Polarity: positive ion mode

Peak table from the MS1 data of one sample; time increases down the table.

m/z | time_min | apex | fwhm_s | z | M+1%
236.073 | 7.99 | 4.1e3 | 3 | - | -
91.008 | 7.99 | 2.6e3 | 24 | - | -
329.270 | 8.00 | 2.9e3 | 11 | - | -
284.297 | 8.01 | 1.4e4 | 2 | - | -
393.212 | 8.01 | 7.3e3 | 2 | - | -
310.312 | 8.01 | 6.7e3 | 1 | - | -
280.095 | 8.01 | 6.4e3 | 15 | - | -
256.265 | 8.01 | 6.2e3 | 2 | - | -
382.321 | 8.01 | 3.7e3 | 8 | - | -
133.063 | 8.01 | 3.4e3 | 39 | - | -
194.153 | 8.01 | 1.6e4 | 127 | - | -
400.304 | 8.01 | 4.9e3 | 60 | - | -
383.278 | 8.01 | 4.3e3 | 42 | - | -
371.226 | 8.01 | 3.8e3 | 3 | - | -
218.151 | 8.01 | 3.1e3 | 8 | - | -
706.534 | 8.01 | 2.8e3 | 4 | - | -
667.559 | 8.01 | 2.6e3 | 3 | 1 | 57
601.516 | 8.01 | 2.5e3 | 20 | - | -
730.538 | 8.02 | 1.3e4 | 23 | - | -
111.020 | 8.02 | 5.2e3 | 31 | - | -
747.600 | 8.02 | 4.5e3 | 7 | - | -
520.375 | 8.02 | 3.4e3 | 4 | 1 | 32
713.497 | 8.02 | 3.4e3 | 6 | - | -
796.625 | 8.02 | 2.9e3 | 7 | - | -
229.139 | 8.03 | 6.1e3 | 19 | - | -
591.378 | 8.03 | 3.5e3 | 3 | 1 | 43
731.533 | 8.03 | 3.4e3 | 16 | - | -
663.479 | 8.03 | 2.9e3 | 8 | - | -
865.527 | 8.03 | 2.8e3 | 4 | - | -
321.314 | 8.03 | 2.8e3 | 6 | - | -
360.327 | 8.03 | 2.5e3 | 3 | - | -
734.566 | 8.03 | 9.0e3 | 20 | - | -
422.301 | 8.04 | 4.9e3 | 5 | 1 | 22
177.113 | 8.04 | 2.5e3 | 151 | - | -
217.104 | 8.04 | 6.0e3 | 2 | - | -
883.501 | 8.04 | 3.3e3 | 35 | - | -
229.142 | 8.05 | 6.1e3 | 5 | - | -
641.134 | 8.07 | 5.0e3 | 3 | 1 | 48
466.532 | 8.08 | 2.9e3 | 4 | 1 | 38
893.558 | 8.09 | 6.2e3 | 36 | - | -
540.534 | 8.09 | 1.5e4 | 5 | 1 | 35
868.546 | 8.09 | 8.7e3 | 36 | 1 | 17
236.073 | 8.09 | 4.7e3 | 4 | - | -
449.143 | 8.09 | 2.8e3 | 2 | - | -
865.516 | 8.11 | 2.7e3 | 10 | - | -
774.541 | 8.13 | 9.9e3 | 32 | - | -
682.569 | 8.13 | 3.1e3 | 4 | - | -
475.155 | 8.13 | 3.0e3 | 5 | - | -
825.556 | 8.13 | 2.6e3 | 11 | - | -
689.495 | 8.14 | 1.3e4 | 6 | 1 | 36
896.536 | 8.14 | 3.6e3 | 6 | 1 | 37
747.606 | 8.14 | 3.6e3 | 6 | - | -
339.287 | 8.14 | 3.3e3 | 7 | 1 | 31
866.528 | 8.14 | 3.3e3 | 18 | - | -
339.182 | 8.14 | 1.6e4 | 5 | 1 | 18
728.519 | 8.14 | 1.4e4 | 4 | 1 | 34
184.072 | 8.14 | 1.3e4 | 39 | - | -
666.482 | 8.14 | 1.2e4 | 4 | 1 | 32
792.585 | 8.14 | 8.6e3 | 4 | - | -
816.583 | 8.14 | 8.4e3 | 4 | 1 | 34
822.529 | 8.14 | 6.4e3 | 8 | 1 | 31
327.224 | 8.14 | 5.6e3 | 5 | 1 | 26
739.515 | 8.14 | 5.6e3 | 5 | - | -
217.104 | 8.14 | 5.5e3 | 6 | - | -
713.443 | 8.14 | 5.4e3 | 12 | - | -
818.599 | 8.14 | 5.4e3 | 4 | 1 | 26
638.451 | 8.14 | 5.4e3 | 3 | 1 | 35
700.486 | 8.14 | 5.3e3 | 3 | - | -
745.478 | 8.14 | 4.8e3 | 4 | - | -
721.474 | 8.14 | 4.8e3 | 4 | - | -
872.536 | 8.14 | 4.5e3 | 6 | 1 | 36
697.793 | 8.14 | 4.0e3 | 2 | - | -
711.407 | 8.14 | 3.8e3 | 4 | 1 | 42
505.348 | 8.14 | 3.7e3 | 4 | 1 | 33
463.202 | 8.14 | 3.3e3 | 5 | - | -
858.593 | 8.14 | 3.2e3 | 4 | - | -
874.550 | 8.14 | 2.9e3 | 6 | - | -
793.548 | 8.14 | 2.9e3 | 3 | - | -
707.568 | 8.14 | 2.7e3 | 3 | - | -
441.298 | 8.14 | 2.7e3 | 8 | - | -
722.499 | 8.14 | 2.6e3 | 4 | - | -
557.218 | 8.14 | 2.6e3 | 10 | 1 | 35
378.209 | 8.14 | 2.6e3 | 5 | - | -
796.519 | 8.15 | 1.6e4 | 8 | 1 | 30
749.522 | 8.15 | 1.5e4 | 8 | 1 | 42
723.814 | 8.15 | 1.3e4 | 3 | - | -
780.837 | 8.15 | 1.1e4 | 3 | - | -
790.550 | 8.15 | 1.1e4 | 4 | - | -
741.535 | 8.15 | 1.0e4 | 4 | - | -
740.547 | 8.15 | 9.8e3 | 3 | - | -
848.538 | 8.15 | 8.5e3 | 6 | 1 | 29
742.538 | 8.15 | 7.7e3 | 5 | 1 | 25
802.534 | 8.15 | 7.7e3 | 2 | - | -
814.566 | 8.15 | 7.5e3 | 4 | 1 | 21
437.197 | 8.15 | 7.1e3 | 5 | - | -
457.399 | 8.15 | 5.2e3 | 3 | 1 | 27
247.241 | 8.15 | 4.9e3 | 3 | - | -
820.520 | 8.15 | 4.9e3 | 8 | 1 | 40
882.492 | 8.15 | 4.9e3 | 42 | - | -
599.503 | 8.15 | 4.4e3 | 6 | 1 | 42
